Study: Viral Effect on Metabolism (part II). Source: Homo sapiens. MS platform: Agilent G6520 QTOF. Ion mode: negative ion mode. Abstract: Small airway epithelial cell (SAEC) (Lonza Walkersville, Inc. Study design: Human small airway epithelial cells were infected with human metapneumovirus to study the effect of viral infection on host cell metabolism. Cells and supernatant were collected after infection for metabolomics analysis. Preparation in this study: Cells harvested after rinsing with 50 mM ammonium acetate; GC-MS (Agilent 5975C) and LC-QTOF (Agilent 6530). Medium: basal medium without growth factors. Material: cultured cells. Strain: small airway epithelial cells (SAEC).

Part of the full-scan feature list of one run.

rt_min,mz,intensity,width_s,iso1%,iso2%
9.38,447.182,1.4e3,24,-,-
9.38,164.835,1.3e3,68,-,-
9.39,286.103,1.5e3,19,-,-
9.39,426.940,1.4e3,50,-,-
9.41,527.127,2.4e3,55,-,-
9.41,787.199,1.4e3,54,-,-
9.41,269.247,1.3e3,73,-,-
9.44,470.252,1.7e3,113,-,-
9.44,305.020,1.6e3,10,-,-
9.44,250.037,1.5e3,21,-,-
9.46,677.041,1.3e3,54,-,-
9.46,322.074,1.2e3,6,-,-
9.46,413.109,1.2e3,18,-,-
9.46,585.076,1.2e3,45,-,-
9.48,270.797,1.4e3,33,-,-
9.48,471.925,1.3e3,48,-,-
9.48,416.964,1.2e3,14,-,-
9.48,486.895,1.1e3,62,-,-
9.49,1193.206,3.5e3,72,-,-
9.49,268.800,2.0e3,38,-,-
9.49,266.803,1.3e3,46,-,-
9.49,850.916,1.2e3,49,-,-
9.51,311.023,3.8e3,87,-,-
9.51,579.163,1.5e3,9,-,-
9.51,529.121,1.4e3,11,-,-
9.51,731.235,1.4e3,59,-,-
9.51,804.937,1.2e3,37,-,-
9.53,676.044,1.6e3,50,-,-
9.54,181.002,2.6e3,39,-,-
9.54,1164.962,1.4e3,46,-,-
9.54,459.052,1.4e3,25,-,-
9.54,490.904,1.2e3,13,-,-
9.54,329.090,1.2e3,75,-,-
9.56,674.046,3.0e3,58,-,-
9.56,530.877,2.7e3,47,-,-
9.56,185.994,2.4e3,57,-,-
9.56,848.917,2.3e3,45,-,-
9.56,586.838,2.0e3,44,-,-
9.56,174.106,1.9e3,49,-,-
9.56,313.021,1.8e3,87,-,-
9.56,956.977,1.7e3,110,-,-
9.56,289.072,1.3e3,11,-,-
9.58,162.838,3.8e3,81,-,-
9.58,528.880,3.8e3,49,-,-
9.58,411.046,2.6e3,14,-,-
9.58,146.048,1.8e3,26,-,-
9.58,1047.044,1.7e3,59,39,-
9.58,457.149,1.3e3,14,-,-
9.58,250.041,1.3e3,32,-,-
9.58,990.090,1.2e3,59,-,-
9.59,790.958,3.2e3,52,34,-
9.59,932.130,2.2e3,64,-,-
9.59,881.023,1.5e3,101,-,-
9.59,365.265,1.4e3,58,-,-
9.59,906.876,1.2e3,45,-,-
9.59,402.105,1.2e3,8,-,-
9.59,789.963,1.2e3,53,-,-
9.61,195.810,3.0e3,92,-,-
9.61,957.970,2.8e3,100,-,-
9.61,1194.209,1.5e3,59,-,-
9.61,644.797,1.2e3,35,-,-
9.63,846.920,2.4e3,50,-,-
9.63,588.836,1.7e3,39,-,-
9.63,730.007,1.4e3,52,-,-
9.64,1107.001,1.8e3,54,32,-
9.64,492.906,1.5e3,55,-,-
9.66,134.892,1.4e3,7,-,-
9.66,446.074,1.3e3,40,-,-
9.68,818.210,3.9e3,79,-,-
9.68,356.007,2.9e3,69,-,-
9.68,672.049,2.8e3,67,-,-
9.68,786.964,2.5e3,49,-,-
9.68,118.970,2.4e3,52,-,-
9.68,689.016,2.0e3,76,-,-
9.68,322.077,1.5e3,57,-,-
9.68,289.077,1.2e3,11,-,-
9.69,1108.999,1.7e3,49,-,-
9.69,687.020,1.6e3,79,-,-
9.69,339.038,1.4e3,34,-,-
9.69,792.956,1.4e3,52,-,-
9.69,891.140,1.3e3,77,-,-
9.71,160.842,3.8e3,86,-,-
9.71,629.061,2.7e3,81,-,-
9.71,904.879,1.5e3,38,-,-
9.73,732.005,1.9e3,53,-,-
9.73,518.186,1.6e3,48,-,-
9.73,241.094,1.4e3,20,-,-
9.73,936.125,1.3e3,63,-,-
9.73,447.179,1.3e3,33,-,-
9.73,1053.038,1.2e3,56,-,-
9.73,469.928,1.2e3,47,-,-
9.74,1049.043,3.1e3,51,-,-
9.74,368.981,2.0e3,72,-,-
9.74,411.968,1.9e3,55,-,-
9.76,1051.040,2.1e3,54,-,-
9.76,579.151,1.7e3,5,-,-
9.76,746.975,1.4e3,54,-,-
9.76,426.940,1.3e3,24,-,-
9.76,490.909,1.2e3,18,-,-
9.76,457.153,1.2e3,11,-,-
9.78,559.125,2.6e3,77,-,-
9.78,526.883,2.5e3,47,-,-
9.78,631.058,2.2e3,81,-,-
9.78,337.233,1.9e3,182,-,-
9.78,230.985,1.7e3,18,-,-
9.79,876.169,3.4e3,74,-,-
9.79,428.938,1.6e3,75,-,-
9.79,487.280,1.3e3,42,-,-
9.79,515.142,1.3e3,7,-,-
9.81,993.082,2.8e3,61,-,-
9.81,618.084,1.5e3,41,41,-
9.81,520.164,1.4e3,60,-,-
9.83,989.086,3.6e3,57,-,-
9.83,877.165,3.1e3,74,35,-
9.84,1136.250,1.9e3,72,-,-
9.84,435.004,1.5e3,39,-,-
9.84,268.802,1.4e3,7,-,-
9.84,1166.957,1.3e3,45,-,-
9.86,949.099,1.3e3,76,-,-
9.88,146.983,2.0e3,34,-,-
9.88,734.998,1.4e3,53,-,-
9.89,432.948,2.2e3,63,-,-
9.89,289.072,1.5e3,11,-,-
9.89,1010.029,1.3e3,90,-,-
9.91,407.065,1.2e3,34,-,-
9.93,1191.209,2.7e3,71,50,-
9.94,434.945,2.5e3,57,-,-
9.94,318.039,2.4e3,78,-,-
9.94,637.076,2.3e3,5,-,-
9.94,1195.204,1.8e3,73,-,-
9.94,1137.246,1.8e3,74,-,-
9.94,368.981,1.7e3,8,-,-
9.94,573.097,1.5e3,8,-,-
9.94,233.002,1.3e3,40,-,-
9.94,435.001,1.2e3,10,-,-
9.96,819.207,2.2e3,83,-,-
9.96,458.976,2.0e3,28,-,-
9.96,695.028,1.7e3,23,-,-
9.98,171.027,3.0e3,46,-,-
9.99,379.047,2.4e3,68,-,-
9.99,695.019,1.6e3,41,-,-
9.99,89.025,1.6e3,34,-,-
9.99,460.970,1.4e3,19,-,-
9.99,446.074,1.2e3,26,-,-
10.01,635.069,3.4e3,17,23,82
10.01,459.050,1.9e3,7,-,-
10.01,693.027,1.7e3,37,-,-
10.03,401.020,2.1e3,20,-,-
10.03,895.149,1.9e3,11,-,-
10.03,897.154,1.8e3,11,-,-
10.03,480.962,1.4e3,41,-,-
10.03,706.152,1.2e3,12,-,-
10.04,399.033,2.9e3,32,-,-
10.04,459.054,1.8e3,34,-,-
10.04,719.056,1.8e3,12,-,-
10.04,721.049,1.3e3,12,-,-
10.06,422.995,3.3e3,17,-,-
10.06,371.084,2.0e3,23,-,-
10.06,483.016,1.5e3,27,-,-
10.06,424.990,1.4e3,24,-,-
10.06,979.133,1.2e3,10,-,-
10.08,683.079,2.4e3,14,-,-
10.08,462.990,1.4e3,7,-,-
10.09,255.109,1.5e3,10,-,-
10.09,175.162,1.2e3,73,-,-
10.11,921.180,2.8e3,18,31,57
10.11,839.208,2.7e3,7,-,-
10.11,943.162,1.6e3,10,-,-
10.11,201.032,1.3e3,24,-,-
10.13,275.049,3.2e3,13,-,-
10.13,707.101,1.5e3,10,-,-
10.13,255.106,1.5e3,36,-,-
10.13,146.045,1.2e3,6,-,-
10.14,433.183,3.2e3,33,-,-
10.14,1097.272,1.7e3,25,61,76
10.14,705.060,1.6e3,24,-,-
10.14,484.101,1.5e3,38,-,-
10.14,1181.257,1.4e3,24,-,-
10.14,1183.247,1.3e3,30,-,-
10.16,345.010,2.0e3,18,-,-
10.16,968.001,1.7e3,79,-,-
10.16,838.195,1.6e3,19,-,-
10.16,235.179,1.5e3,37,-,-
10.16,493.118,1.3e3,13,-,-
10.18,300.067,1.8e3,9,-,-
10.19,580.175,3.4e3,29,-,-
10.19,455.164,1.3e3,30,-,-
10.21,322.081,1.7e3,31,-,-
10.21,801.218,1.3e3,6,-,-
10.21,967.191,1.2e3,23,-,-
10.23,683.154,3.0e3,31,30,-
10.23,996.354,2.3e3,33,-,-
10.23,322.086,1.6e3,8,-,-
10.23,235.183,1.5e3,10,-,-
10.23,456.196,1.4e3,13,-,-
10.23,690.383,1.4e3,14,-,-
10.23,693.267,1.2e3,23,-,-
10.24,146.047,1.6e3,7,-,-
10.24,258.057,1.5e3,21,-,-
10.24,945.207,1.5e3,24,-,-
